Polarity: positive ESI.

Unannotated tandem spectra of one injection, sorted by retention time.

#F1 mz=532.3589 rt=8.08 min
532.3552 <100> | 96.1001 <9> | 312.8081 <8> | 530.3867 <8> | 131.0801 <7> | 529.4068 <7> |
188.1019 <7> | 189.1197 <6> | 521.3831 <6> | 139.0829 <5> | 97.1013 <4> | 530.7695 <4> |
496.1361 <4> | 302.8021 <4> | 473.1567 <4> | 509.3423 <4> | 283.1534 <3> | 452.9154 <3>

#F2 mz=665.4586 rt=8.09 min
665.4576 <100> | 663.4765 <26> | 662.3976 <9> | 663.4153 <9> | 124.8813 <8> | 211.0957 <7> |
327.0712 <7> | 371.1577 <6> | 551.3057 <6> | 644.5987 <6> | 407.2181 <6> | 663.5381 <6> |
311.3013 <5> | 561.3669 <5> | 531.2936 <5> | 337.7461 <5> | 481.4003 <5> | 554.3134 <5> |
578.2911 <5> | 623.2823 <5> | 661.9481 <5> | 227.2023 <5>

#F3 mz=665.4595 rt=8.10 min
665.4626 <100> | 663.4792 <31> | 311.2959 <23> | 227.1316 <14> | 663.9309 <11> | 215.1257 <11> |
210.9408 <10> | 327.2168 <10> | 213.0387 <9> | 463.3616 <9> | 625.0654 <9> | 133.0929 <9> |
453.1996 <9> | 123.0264 <8> | 583.3839 <8> | 353.3489 <8> | 493.4118 <8> | 505.3447 <8> |
577.6658 <8> | 305.1733 <7> | 637.3616 <7> | 456.9975 <7>

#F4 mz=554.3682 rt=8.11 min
554.3736 <100> | 551.4189 <10> | 227.1394 <9> | 381.3638 <8> | 416.0158 <8> | 378.3482 <8> |
132.9850 <8> | 516.9301 <8> | 497.3798 <7> | 113.1325 <7> | 552.3215 <6> | 177.1077 <6> |
551.6401 <6> | 139.0389 <6> | 411.1989 <6> | 416.9798 <5> | 215.2031 <5> | 311.2967 <5> |
518.8980 <5> | 437.0364 <5> | 551.5201 <5>

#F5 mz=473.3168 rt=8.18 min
361.1938 <100> | 473.3189 <83> | 305.1276 <73> | 417.2527 <71> | 249.0682 <49> | 306.1324 <32> |
362.1972 <32> | 418.2561 <27> | 363.1989 <16> | 307.1219 <11> | 173.0596 <10> | 386.2147 <10> |
281.2493 <9> | 250.0756 <7> | 401.4025 <7> | 82.9446 <7> | 420.2480 <7> | 286.9989 <6> |
163.1499 <6> | 268.0837 <6> | 239.0885 <5> | 284.8196 <5>

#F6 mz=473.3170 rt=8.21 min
361.1910 <100> | 473.3213 <81> | 305.1300 <75> | 417.2561 <62> | 362.1930 <40> | 249.0671 <37> |
418.2648 <23> | 306.1318 <10> | 250.0721 <9> | 197.1190 <8> | 363.2447 <8> | 305.1703 <7> |
249.1045 <6> | 307.1355 <6> | 116.9839 <6> | 251.1113 <6> | 311.2207 <6> | 251.0672 <5> |
185.8803 <5> | 266.9324 <5> | 454.2485 <5> | 363.2071 <5>

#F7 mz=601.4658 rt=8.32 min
601.4681 <100> | 347.0911 <7> | 311.2951 <6> | 345.2021 <6> | 240.1914 <6> | 547.3534 <5> |
392.0176 <5> | 190.9019 <5> | 582.8770 <5> | 141.0735 <4> | 113.1405 <4> | 270.8198 <4> |
406.2597 <4> | 501.3996 <4> | 560.9545 <4> | 579.0346 <4> | 581.4471 <4> | 255.2268 <4> |
343.1820 <4> | 599.2532 <4> | 195.1000 <3> | 253.2010 <3>

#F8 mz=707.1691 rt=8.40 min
707.1678 <100> | 217.1089 <7> | 299.0761 <7> | 371.0918 <6> | 373.1006 <6> | 668.4365 <6> |
704.4824 <5> | 286.0075 <5> | 703.5400 <5> | 447.2866 <5> | 315.1098 <5> | 703.4640 <5> |
551.2640 <5> | 218.1072 <5> | 300.0557 <5> | 301.0618 <5> | 357.0641 <4> | 704.7648 <4> |
448.1108 <4> | 244.0638 <4> | 278.8285 <4> | 299.0312 <4>

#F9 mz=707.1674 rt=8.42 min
707.1665 <100> | 705.4903 <8> | 213.1622 <6> | 308.9904 <6> | 373.0905 <5> | 300.0770 <5> |
244.8390 <4> | 298.0855 <4> | 303.1786 <4> | 371.0894 <4> | 203.0627 <4> | 119.0789 <4> |
656.8284 <4> | 703.4924 <4> | 354.1775 <4> | 704.4816 <4> | 705.4518 <4> | 677.7333 <4> |
281.1203 <3> | 285.0098 <3> | 299.0719 <3> | 357.0763 <3>

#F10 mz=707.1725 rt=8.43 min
707.1707 <100> | 285.0159 <9> | 227.0402 <8> | 194.0791 <5> | 705.4873 <5> | 413.3696 <5> |
453.2738 <5> | 173.0815 <4> | 704.5222 <4> | 300.0597 <4> | 91.0562 <4> | 299.9330 <4> |
483.2537 <4> | 703.4827 <4> | 373.2384 <4> | 375.0704 <4> | 412.2910 <4> | 357.0696 <3> |
524.7453 <3> | 626.0115 <3> | 698.9425 <3> | 168.0539 <3>

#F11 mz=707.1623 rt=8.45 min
707.1708 <100> | 339.3237 <10> | 223.0610 <10> | 184.8883 <9> | 391.1857 <8> | 390.3025 <7> |
605.5470 <7> | 323.0304 <7> | 356.0829 <7> | 135.1181 <7> | 315.1831 <7> | 660.7415 <6> |
161.1313 <6> | 418.7221 <6> | 492.2177 <6> | 672.9010 <6> | 678.1155 <6> | 135.9694 <6> |
285.0088 <6> | 337.1708 <6> | 447.1077 <6> | 286.0378 <5>

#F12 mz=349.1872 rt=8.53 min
308.0335 <100> | 347.1720 <97> | 282.9011 <93> | 346.9537 <93> | 203.1075 <90> | 152.0721 <87> |
241.2174 <70> | 288.8971 <70> | 308.1371 <53>

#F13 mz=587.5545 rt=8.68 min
587.5529 <100> | 586.0273 <13> | 124.0863 <10> | 199.1659 <9> | 427.7665 <8> | 313.2749 <7> |
536.3234 <7> | 585.5074 <7> | 253.0960 <7> | 424.3582 <7> | 411.1604 <6> | 416.7806 <6> |
557.9554 <6> | 318.9864 <6> | 395.3732 <6> | 209.1410 <6> | 446.7150 <6> | 337.2552 <5> |
421.0240 <5> | 553.3771 <5> | 585.0681 <5> | 585.4652 <5>

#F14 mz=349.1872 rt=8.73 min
349.1858 <100> | 347.1783 <8> | 90.9760 <6> | 190.8949 <6> | 118.9682 <5> | 89.0591 <5> |
347.2556 <5> | 181.9503 <4> | 329.1257 <4> | 277.8573 <4> | 347.2283 <4>

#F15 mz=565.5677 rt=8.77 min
565.5700 <100> | 282.2810 <52> | 310.3108 <44> | 327.3364 <19> | 283.2820 <15> | 311.3138 <14> |
299.3116 <12> | 309.3268 <9> | 281.3032 <4> | 328.3483 <3> | 386.4577 <2> | 312.3278 <2> |
258.0772 <2> | 421.8281 <2> | 562.5500 <2> | 179.0760 <2> | 547.5562 <2> | 310.1273 <2> |
195.1434 <1> | 197.1880 <1> | 284.2851 <1> | 284.8148 <1>

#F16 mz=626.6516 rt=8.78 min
623.0359 <100> | 624.0310 <35> | 541.0046 <13> | 274.9372 <9> | 622.0342 <9> | 625.0668 <8> |
229.9186 <8> | 542.0074 <7> | 560.0333 <7> | 269.9381 <7> | 372.9663 <6> | 407.2775 <6> |
190.9052 <6> | 455.1141 <5> | 476.9646 <5> | 285.9460 <5> | 125.0712 <5> | 196.9757 <5> |
459.7398 <5> | 245.9493 <5> | 244.9133 <5> | 331.9456 <5>

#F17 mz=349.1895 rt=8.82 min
286.0784 <100> | 243.0261 <73> | 347.2517 <67> | 347.1734 <61> | 279.9151 <52>

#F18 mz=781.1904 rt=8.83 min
781.1851 <100> | 371.1014 <10> | 227.0405 <8> | 115.0016 <7> | 574.4944 <6> | 190.8967 <6> |
224.0714 <6> | 351.1951 <5> | 167.0538 <5> | 355.0641 <5> | 587.6144 <5> | 765.9880 <5> |
171.1327 <5> | 697.4890 <5> | 454.7242 <4> | 284.8071 <4> | 355.0871 <4> | 375.0955 <4> |
430.1038 <4> | 445.8015 <4> | 169.0521 <4> | 354.1598 <4>

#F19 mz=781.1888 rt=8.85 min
781.1885 <100> | 373.0971 <11> | 372.0996 <6> | 237.0578 <5> | 384.7622 <5> | 404.7362 <5> |
355.0664 <5> | 423.2057 <5> | 778.4877 <5> | 352.2415 <4> | 671.5297 <4> | 80.9495 <4> |
768.6921 <4> | 210.0064 <4> | 439.3312 <4> | 545.3422 <4> | 555.2451 <4> | 779.0383 <4> |
95.0885 <3> | 209.1343 <3> | 343.0203 <3> | 311.9475 <3>

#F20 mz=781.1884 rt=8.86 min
781.1915 <100> | 223.0637 <10> | 372.1046 <9> | 82.9445 <8> | 357.0596 <7> | 447.1261 <7> |
135.0596 <7> | 616.0282 <6> | 102.0635 <6> | 299.0680 <6> | 442.6601 <6> | 117.0850 <6> |
190.9102 <6> | 251.1237 <6> | 412.3759 <6> | 356.2853 <6> | 442.7408 <5> | 373.0913 <5> |
762.8539 <5> | 361.0370 <5> | 446.1208 <5> | 743.1903 <5>

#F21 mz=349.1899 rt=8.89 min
162.9103 <100> | 281.1384 <92> | 147.9533 <88> | 289.1949 <85> | 156.0997 <73> | 247.1227 <73> |
275.0771 <62>

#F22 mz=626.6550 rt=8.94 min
623.0319 <100> | 624.0395 <45> | 190.9041 <21> | 541.0050 <19> | 290.9274 <12> | 415.9789 <12> |
478.9963 <11> | 287.9512 <11> | 90.9740 <9> | 624.1044 <9> | 337.2047 <9> | 264.9675 <9> |
476.9934 <9> | 559.0208 <9> | 560.0251 <9> | 270.9934 <8> | 373.9697 <8> | 413.9685 <8> |
539.9808 <8> | 625.0548 <8> | 241.1391 <7> | 267.9384 <7>

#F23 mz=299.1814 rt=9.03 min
299.1816 <100> | 297.2405 <13> | 184.8851 <10> | 191.1012 <7> | 108.0896 <7> | 180.9146 <7> |
224.1353 <7> | 185.8886 <5>

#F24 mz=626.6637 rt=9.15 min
623.0294 <100> | 624.0395 <49> | 190.9010 <37> | 541.0101 <14> | 191.9054 <11> | 208.9125 <11> |
414.9799 <11> | 289.9420 <10> | 172.0278 <9> | 413.9813 <9> | 329.9616 <9> | 246.9204 <8> |
247.9332 <8> | 560.0179 <8> | 144.9559 <8> | 625.0307 <7> | 270.2015 <7> | 147.0691 <7> |
271.9482 <7> | 329.1966 <7> | 477.9592 <7> | 623.4678 <7>

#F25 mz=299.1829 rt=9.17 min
299.1827 <100> | 279.2479 <12> | 162.9067 <7> | 234.8958 <6> | 202.8855 <5> | 147.0901 <5> |
283.1760 <5>

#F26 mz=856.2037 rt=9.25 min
856.2075 <100> | 190.9002 <16> | 309.1957 <12> | 355.0575 <11> | 301.0550 <10> | 352.1319 <10> |
523.0748 <9> | 352.0496 <8> | 355.1721 <8> | 223.0681 <8> | 225.0612 <8> | 314.9857 <8> |
585.0499 <8> | 291.2209 <8> | 352.7730 <8> | 585.4432 <8> | 189.0580 <7> | 391.6589 <7> |
354.2044 <7> | 359.0232 <7> | 173.0820 <7> | 241.1405 <7>

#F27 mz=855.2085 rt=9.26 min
855.2037 <100> | 190.9019 <14> | 356.0685 <10> | 446.1342 <9> | 90.9781 <7> | 371.1105 <7> |
299.0632 <7> | 447.1104 <7> | 374.1042 <6> | 360.0159 <6> | 344.7850 <5> | 173.0626 <5> |
297.0686 <5> | 852.2487 <5> | 842.9396 <4> | 200.9299 <4> | 534.7241 <4> | 470.9873 <4> |
178.8876 <4> | 285.8140 <4> | 346.9872 <4> | 852.3133 <4>

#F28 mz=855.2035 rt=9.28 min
855.1990 <100> | 371.1051 <24> | 167.0553 <15> | 299.0656 <14> | 300.0616 <12> | 517.6814 <11> |
149.0500 <10> | 118.0926 <8> | 213.1127 <8> | 500.9654 <8> | 851.3908 <8> | 285.9929 <7> |
545.1642 <7> | 266.9976 <7> | 303.0644 <7> | 352.9021 <7> | 190.8866 <7> | 191.9044 <7> |
306.9475 <7> | 372.1265 <7> | 806.8517 <7> | 188.9100 <6>

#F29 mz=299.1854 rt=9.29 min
299.1816 <100> | 99.1161 <10> | 137.0642 <10> | 297.1107 <9> | 253.1811 <7> | 283.0630 <7> |
90.9781 <6> | 209.0589 <6> | 280.2363 <6> | 129.9834 <6> | 297.2325 <5> | 215.0345 <5>

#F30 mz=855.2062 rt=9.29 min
855.2090 <100> | 447.1200 <16> | 357.0618 <12> | 355.0725 <11> | 371.0977 <11> | 225.0405 <11> |
852.6086 <10> | 223.9981 <9> | 341.0262 <9> | 235.9735 <9> | 352.8167 <8> | 449.0540 <8> |
190.8974 <8> | 372.0910 <8> | 229.0318 <8> | 301.0664 <7> | 526.7079 <7> | 281.0483 <7> |
587.1445 <7> | 284.9945 <7> | 302.0542 <7> | 359.1266 <7>

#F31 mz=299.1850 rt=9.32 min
299.1820 <100> | 297.1327 <10> | 137.0969 <9> | 186.0858 <8> | 254.1813 <8> | 266.0143 <7> |
283.1542 <7> | 216.0703 <7> | 253.1754 <6>

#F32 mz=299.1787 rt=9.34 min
299.1808 <100> | 131.0685 <10> | 252.8803 <10> | 283.1776 <8> | 99.0442 <7> | 127.0540 <6> |
282.2767 <6> | 133.0867 <5> | 235.8951 <5> | 239.0946 <5> | 254.1710 <5>

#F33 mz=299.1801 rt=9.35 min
299.1801 <100> | 133.0896 <7> | 97.0982 <6> | 116.9448 <6> | 224.1358 <6> | 129.9882 <5> |
297.1399 <5> | 253.1791 <4> | 297.2246 <4>

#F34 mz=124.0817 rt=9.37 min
83.0603 <100> | 101.9474 <26> | 115.9631 <23>

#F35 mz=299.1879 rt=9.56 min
297.2233 <100> | 177.0899 <94> | 175.0408 <79> | 254.1860 <79> | 125.1230 <76> | 154.0837 <74> |
143.0743 <71> | 253.1799 <65> | 284.1313 <59> | 297.1882 <59> | 148.9622 <50> | 283.2852 <50>

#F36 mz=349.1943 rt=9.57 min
347.1688 <100> | 127.0488 <57> | 112.0573 <53> | 347.1207 <53> | 162.9066 <51> | 284.1391 <45> |
333.1721 <38> | 257.0302 <36>

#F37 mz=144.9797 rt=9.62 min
121.9659 <100> | 144.9782 <20> | 131.9620 <12> | 123.9671 <7> | 132.9661 <5> | 80.9409 <4> |
121.9432 <3>

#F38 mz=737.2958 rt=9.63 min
569.3856 <100> | 570.3773 <25> | 571.3829 <17> | 569.4476 <16> | 215.9863 <11> | 190.9234 <10> |
700.6486 <10> | 303.0511 <10> | 513.0052 <9> | 82.9375 <9> | 173.0772 <8> | 571.4545 <8> |
238.9798 <7> | 733.9945 <7> | 124.0811 <7> | 253.1090 <7> | 288.9620 <7> | 400.8209 <7> |
401.2332 <7> | 594.0001 <7> | 217.0848 <6> | 261.1295 <6>

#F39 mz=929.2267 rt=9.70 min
929.2269 <100> | 301.0589 <29> | 373.0876 <27> | 300.0551 <22> | 372.0986 <22> | 327.1498 <17> |
527.0138 <16> | 198.0659 <16> | 283.0552 <16> | 285.0508 <16> | 763.1520 <14> | 757.1072 <14> |
371.1046 <13> | 372.1319 <13> | 758.9804 <13> | 797.8334 <13> | 926.6305 <13> | 245.0280 <13> |
359.0634 <13> | 470.7227 <13> | 549.9073 <13> | 713.2646 <13>

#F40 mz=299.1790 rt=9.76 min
299.1824 <100> | 253.1729 <10> | 219.0303 <9> | 297.1700 <8> | 297.2307 <8> | 147.1226 <8> |
155.9942 <7> | 89.0583 <6> | 132.9842 <6> | 254.2016 <6> | 283.1683 <6> | 297.1951 <6> |
257.1499 <5> | 258.1606 <4>

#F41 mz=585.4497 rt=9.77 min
585.4464 <100> | 190.9014 <13> | 418.7843 <8> | 191.0293 <7> | 333.1633 <7> | 414.7937 <7> |
90.9736 <6> | 249.1080 <6> | 115.0537 <5> | 450.8745 <5> | 583.3407 <5> | 191.9075 <5> |
250.8905 <5> | 542.9945 <5> | 414.2136 <5> | 415.0071 <5> | 530.4056 <5> | 583.4251 <5> |
248.8564 <4> | 305.0851 <4> | 82.9469 <4> | 268.8648 <4>

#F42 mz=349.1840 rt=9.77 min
349.1830 <100> | 347.1715 <4> | 96.0283 <4> | 184.8867 <4> | 191.9137 <4> | 327.9184 <4> |
347.2067 <3> | 191.0135 <2> | 191.0643 <2> | 308.9305 <2>

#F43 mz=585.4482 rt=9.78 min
585.4492 <100> | 80.9482 <8> | 248.8615 <7> | 333.1659 <4> | 200.1159 <3> | 144.1052 <3> |
190.9003 <2> | 259.0296 <2> | 488.9773 <2> | 123.0555 <2> | 188.9081 <2> | 291.8792 <2> |
329.1552 <2> | 459.0438 <2> | 251.0897 <2> | 412.4125 <2> | 82.9428 <2> | 281.1015 <2> |
303.9440 <2> | 353.1508 <2> | 447.0228 <2> | 149.0788 <2>

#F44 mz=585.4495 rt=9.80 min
585.4501 <100> | 80.9454 <7> | 529.3933 <4> | 248.8620 <4> | 497.8544 <4> | 418.9746 <3> |
499.6867 <3> | 192.9000 <3> | 352.7921 <3> | 319.1842 <3> | 376.9357 <3> | 379.9149 <3> |
416.0382 <3> | 536.9611 <3> | 133.9824 <3> | 162.9088 <3> | 204.9177 <3> | 291.1814 <3> |
386.9007 <3> | 306.9332 <2> | 150.9489 <2> | 244.9278 <2>

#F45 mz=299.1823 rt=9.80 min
299.1830 <100> | 253.1834 <9> | 82.9559 <8> | 240.1288 <8> | 175.0825 <7> | 271.1123 <6> |
125.1316 <6> | 250.8794 <6> | 284.0692 <6> | 132.9820 <5> | 282.1514 <5> | 252.8739 <4>

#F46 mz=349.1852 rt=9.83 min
349.1820 <100> | 333.2034 <8> | 347.1828 <7> | 98.9839 <4> | 149.0331 <4> | 113.0617 <4> |
151.0924 <4> | 302.8438 <3> | 309.0200 <3> | 236.0283 <3> | 82.9386 <3> | 329.9784 <3> |
244.9788 <2>

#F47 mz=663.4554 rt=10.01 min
663.4469 <100> | 495.2643 <55> | 383.1423 <32> | 607.3934 <30> | 439.1982 <29> | 552.3384 <21> |
551.3297 <18> | 251.0442 <10> | 327.0858 <10> | 496.2583 <8> | 440.1957 <8> | 428.7958 <7> |
90.9781 <7> | 251.0672 <7> | 347.0042 <7> | 608.4023 <6> | 499.1942 <6> | 82.9390 <5> |
383.1040 <5> | 438.0924 <5> | 516.7774 <5> | 101.0715 <5>

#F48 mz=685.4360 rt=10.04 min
685.4355 <100>

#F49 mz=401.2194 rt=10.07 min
399.3094 <100> | 352.6778 <94> | 353.1744 <31> | 368.9923 <25> | 389.7038 <24> | 378.0057 <19> |
353.6671 <19> | 190.9080 <18> | 379.2141 <13> | 173.0804 <12> | 399.2531 <12> | 353.6955 <11> |
390.7096 <11> | 377.0158 <11> | 388.0047 <10> | 233.0130 <10> | 391.2208 <10> | 191.0131 <9> |
354.1671 <9> | 115.9611 <9> | 357.9952 <9> | 365.1754 <9>

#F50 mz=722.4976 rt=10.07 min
685.4365 <100> | 686.4355 <30> | 663.4527 <16> | 495.2666 <9> | 551.3214 <6> | 664.4510 <5> |
383.1444 <5> | 608.3938 <4> | 552.3342 <3> | 607.3948 <3> | 327.0790 <3> | 328.0787 <3> |
665.4625 <2> | 222.1190 <2> | 440.2115 <2> | 383.1946 <2> | 439.1974 <2> | 294.9810 <2> |
496.2997 <2> | 685.6147 <2> | 687.4579 <2> | 384.1449 <1>

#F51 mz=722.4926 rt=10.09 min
685.4371 <100> | 686.4439 <23> | 663.4435 <12> | 495.2631 <9> | 607.3949 <7> | 439.2067 <6> |
551.3286 <5> | 440.2071 <4> | 664.4670 <4> | 703.4619 <3> | 497.2842 <3> | 383.1380 <3> |
552.3347 <3> | 686.5193 <3> | 495.2035 <3> | 556.9820 <2> | 197.0757 <2> | 608.3870 <2> |
496.2518 <2> | 325.1564 <2> | 685.9734 <2> | 687.4433 <2>

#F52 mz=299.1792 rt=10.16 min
299.1833 <100> | 283.1809 <11> | 132.9853 <9> | 136.0115 <7> | 120.0774 <6> | 133.0748 <5> |
233.9941 <5> | 129.9892 <5> | 276.9799 <4> | 213.0907 <4> | 253.1737 <4> | 297.1536 <4>

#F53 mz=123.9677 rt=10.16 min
123.9637 <100> | 84.0463 <86> | 83.0617 <59>

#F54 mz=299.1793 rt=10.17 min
283.1728 <100> | 228.0918 <77> | 297.1747 <67> | 185.8881 <62> | 233.0221 <62> | 162.9873 <54> |
253.1730 <54> | 82.9403 <51> | 195.1340 <51> | 274.9896 <51> | 204.0507 <49> | 90.9768 <46> |
258.8958 <41>

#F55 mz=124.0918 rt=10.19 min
83.0622 <100>

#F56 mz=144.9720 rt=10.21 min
121.9654 <100> | 131.9613 <14> | 123.9632 <11> | 117.9808 <6> | 128.0704 <3>

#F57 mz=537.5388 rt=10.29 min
282.2795 <100> | 537.5415 <60> | 283.2835 <38> | 489.7983 <15> | 281.2950 <14> | 203.0548 <13> |
225.0567 <13> | 405.1454 <10> | 215.0332 <9> | 205.1237 <9> | 261.1322 <8> | 213.1112 <8> |
336.7991 <8> | 129.9787 <7> | 318.7684 <7> | 324.9544 <7> | 481.5033 <7> | 535.2043 <7> |
343.0026 <7> | 363.7881 <7> | 90.9785 <6> | 324.9218 <6>

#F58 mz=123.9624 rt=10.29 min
83.0600 <100> | 84.0556 <84> | 123.9628 <61>

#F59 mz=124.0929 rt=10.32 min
83.0612 <100> | 105.9542 <37>

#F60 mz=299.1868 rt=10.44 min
129.9850 <100> | 90.9749 <55> | 253.1819 <35> | 253.1298 <34> | 229.1295 <30> | 278.0120 <30> |
187.1081 <24>

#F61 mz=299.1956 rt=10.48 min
90.9813 <100> | 213.0105 <73> | 253.1736 <67> | 254.1820 <51> | 241.1638 <42> | 297.1697 <40> |
133.0857 <35> | 188.0179 <35> | 240.1427 <35> | 184.8849 <33> | 189.1165 <33> | 138.0563 <31>

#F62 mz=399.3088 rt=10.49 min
399.3075 <100> | 117.9603 <14> | 182.9963 <10> | 265.0239 <9> | 379.9874 <9> | 181.0802 <8> |
219.0243 <8> | 380.3311 <8> | 197.0700 <7> | 330.0468 <7> | 367.1274 <7> | 283.9550 <7> |
341.1886 <7> | 316.1969 <7> | 335.2222 <7> | 325.1703 <6> | 377.0803 <6> | 370.2194 <6> |
378.6613 <6> | 226.9754 <5> | 270.0085 <5>

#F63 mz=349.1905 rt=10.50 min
347.1862 <100> | 129.9884 <89> | 347.1639 <66> | 307.0092 <51> | 192.9859 <49> | 137.0975 <45> |
172.9997 <45> | 290.1834 <43> | 346.9924 <43> | 187.0742 <42> | 223.0843 <42> | 247.0912 <42> |
290.8338 <40> | 304.0511 <40> | 304.9802 <40> | 213.0095 <38> | 214.0141 <36> | 165.0361 <34> |
243.0207 <34> | 286.9473 <34> | 233.0768 <32> | 236.0069 <32>
